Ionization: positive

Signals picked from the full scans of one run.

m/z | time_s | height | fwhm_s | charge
647.407 | 923 | 3.0e1 | 3 | -
585.427 | 923 | 1.0e2 | 12 | -
425.202 | 923 | 6.9e1 | 6 | 2
834.469 | 923 | 4.5e1 | 7 | -
826.547 | 923 | 4.1e1 | 5 | -
426.202 | 923 | 3.7e1 | 4 | 2
725.349 | 923 | 3.4e1 | 4 | -
743.377 | 924 | 9.7e1 | 7 | -
704.410 | 924 | 4.3e1 | 3 | -
679.355 | 924 | 4.3e1 | 6 | -
626.438 | 924 | 4.3e1 | 5 | -
845.461 | 924 | 4.3e1 | 8 | -
657.268 | 924 | 4.1e1 | 6 | -
565.416 | 924 | 3.6e1 | 3 | -
746.469 | 924 | 1.0e2 | 7 | -
712.441 | 924 | 4.5e1 | 5 | -
740.404 | 924 | 3.3e1 | 3 | -
602.424 | 924 | 3.2e1 | 5 | -
685.191 | 924 | 3.1e1 | 4 | -
753.270 | 924 | 3.0e1 | 4 | -
837.538 | 924 | 3.0e1 | 6 | -
759.414 | 925 | 1.1e2 | 11 | -
714.451 | 925 | 1.1e2 | 6 | -
781.512 | 925 | 1.0e2 | 7 | -
728.458 | 925 | 6.5e1 | 12 | -
819.469 | 925 | 6.2e1 | 5 | -
391.275 | 925 | 5.4e1 | 9 | -
871.384 | 925 | 3.4e1 | 6 | -
853.444 | 925 | 3.0e1 | 5 | -
756.547 | 925 | 8.8e1 | 3 | -
804.522 | 925 | 5.6e1 | 3 | -
861.515 | 925 | 5.1e1 | 5 | -
184.979 | 925 | 5.1e1 | 7 | -
643.450 | 925 | 4.4e1 | 6 | -
750.410 | 925 | 4.4e1 | 4 | -
557.372 | 925 | 3.9e1 | 8 | -
843.454 | 926 | 6.8e1 | 5 | 1
699.390 | 926 | 5.7e1 | 6 | -
737.455 | 926 | 3.8e1 | 6 | -
671.270 | 926 | 3.6e1 | 5 | -
761.454 | 926 | 1.3e2 | 9 | -
757.399 | 926 | 8.2e1 | 5 | -
140.985 | 926 | 4.9e1 | 4 | -
830.497 | 926 | 4.4e1 | 3 | -
740.494 | 926 | 3.8e1 | 5 | -
686.195 | 926 | 3.1e1 | 6 | -
823.512 | 927 | 7.9e1 | 5 | -
762.469 | 927 | 6.8e1 | 5 | -
850.560 | 927 | 3.3e1 | 5 | -
857.411 | 927 | 3.2e1 | 5 | -
806.524 | 927 | 9.2e1 | 3 | -
746.449 | 927 | 6.7e1 | 6 | -
665.378 | 927 | 4.8e1 | 4 | -
715.463 | 928 | 5.3e1 | 10 | -
677.349 | 928 | 5.1e1 | 4 | -
711.339 | 928 | 5.0e1 | 4 | -
543.388 | 928 | 4.7e1 | 6 | -
139.985 | 928 | 4.4e1 | 14 | -
715.189 | 928 | 4.2e1 | 23 | 1
718.385 | 928 | 3.6e1 | 3 | -
149.022 | 929 | 6.1e1 | 3 | -
751.368 | 929 | 3.5e1 | 2 | -
146.976 | 929 | 3.4e1 | 4 | -
869.373 | 929 | 3.0e1 | 7 | -
243.877 | 929 | 8.4e1 | 4 | -
608.280 | 929 | 4.2e1 | 8 | -
794.535 | 930 | 7.4e1 | 3 | -
804.502 | 930 | 6.2e1 | 4 | -
282.269 | 930 | 5.7e1 | 11 | -
675.431 | 930 | 4.5e1 | 8 | -
712.448 | 930 | 4.3e1 | 4 | -
245.875 | 930 | 4.0e1 | 20 | -
721.395 | 930 | 3.2e1 | 5 | -
138.976 | 931 | 6.2e1 | 15 | -
117.960 | 931 | 4.2e1 | 14 | -
714.460 | 931 | 1.1e2 | 27 | -
674.427 | 931 | 9.9e1 | 15 | -
747.456 | 931 | 6.5e1 | 10 | -
229.135 | 932 | 3.4e1 | 4 | -
425.259 | 932 | 3.0e1 | 4 | -
985.554 | 932 | 4.3e1 | 14 | -
262.248 | 932 | 4.2e1 | 8 | -
149.020 | 933 | 7.7e1 | 43 | -
140.992 | 933 | 3.2e1 | 9 | -
474.304 | 933 | 1.3e2 | 4 | 1
399.245 | 933 | 9.9e1 | 9 | -
574.369 | 933 | 5.8e1 | 6 | -
585.439 | 933 | 4.9e1 | 3 | -
359.215 | 933 | 4.5e1 | 6 | -
497.279 | 933 | 3.8e1 | 5 | -
146.979 | 933 | 3.4e1 | 3 | -
316.193 | 934 | 1.2e2 | 8 | -
343.217 | 934 | 9.3e1 | 9 | -
415.239 | 934 | 7.0e1 | 8 | -
587.451 | 934 | 5.2e1 | 5 | -
684.197 | 934 | 4.7e1 | 14 | -
697.365 | 934 | 4.3e1 | 10 | -
748.461 | 934 | 4.0e1 | 2 | -
102.071 | 934 | 3.7e1 | 8 | -
792.502 | 934 | 3.6e1 | 5 | -
